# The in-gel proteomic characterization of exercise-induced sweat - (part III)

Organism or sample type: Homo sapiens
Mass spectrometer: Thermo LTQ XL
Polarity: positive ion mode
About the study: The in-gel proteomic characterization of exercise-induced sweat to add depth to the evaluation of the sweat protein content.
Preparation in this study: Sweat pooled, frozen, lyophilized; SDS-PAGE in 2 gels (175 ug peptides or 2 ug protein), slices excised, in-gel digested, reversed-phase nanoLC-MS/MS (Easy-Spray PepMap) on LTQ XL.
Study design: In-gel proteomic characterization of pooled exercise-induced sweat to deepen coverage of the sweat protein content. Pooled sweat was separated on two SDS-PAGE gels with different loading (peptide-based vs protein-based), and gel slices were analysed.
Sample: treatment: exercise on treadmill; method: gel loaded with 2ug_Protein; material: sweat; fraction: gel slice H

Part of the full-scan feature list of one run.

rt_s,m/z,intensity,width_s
2367,779.950,2.1e5,32
2367,1065.082,2.1e5,24
2367,827.435,2.0e5,32
2367,1209.599,1.7e5,48
2367,951.027,1.5e5,40
2367,605.302,1.3e5,32
2367,1108.551,1.3e5,32
2367,828.185,1.1e5,64
2367,830.690,1.0e5,24
2367,994.506,9.9e4,48
2367,836.993,9.5e4,24
2367,1045.561,8.6e4,40
2367,894.006,8.1e4,48
2367,758.414,7.7e4,32
2367,932.477,6.7e4,24
2367,833.892,6.1e4,32
2367,661.844,5.9e4,24
2367,823.447,5.5e4,32
2367,1109.919,5.5e4,24
2367,719.357,5.5e4,32
2367,676.375,5.4e4,24
2367,1201.682,5.3e4,24
2367,845.444,5.1e4,32
2367,554.778,5.0e4,24
2367,887.501,4.9e4,32
2367,465.280,4.8e4,48
2367,903.936,4.7e4,56
2367,714.931,4.2e4,24
2367,652.839,4.2e4,32
2367,596.297,4.0e4,24
2367,1322.684,3.6e4,48
2367,379.710,3.5e4,32
2375,1137.035,8.9e4,56
2375,1137.284,8.6e4,64
2375,1106.023,6.2e4,25
2375,1024.058,4.8e4,32
2375,1137.785,3.9e4,124
2400,1037.482,7.8e4,24
2400,979.654,4.2e4,24
2408,679.510,8.8e4,33
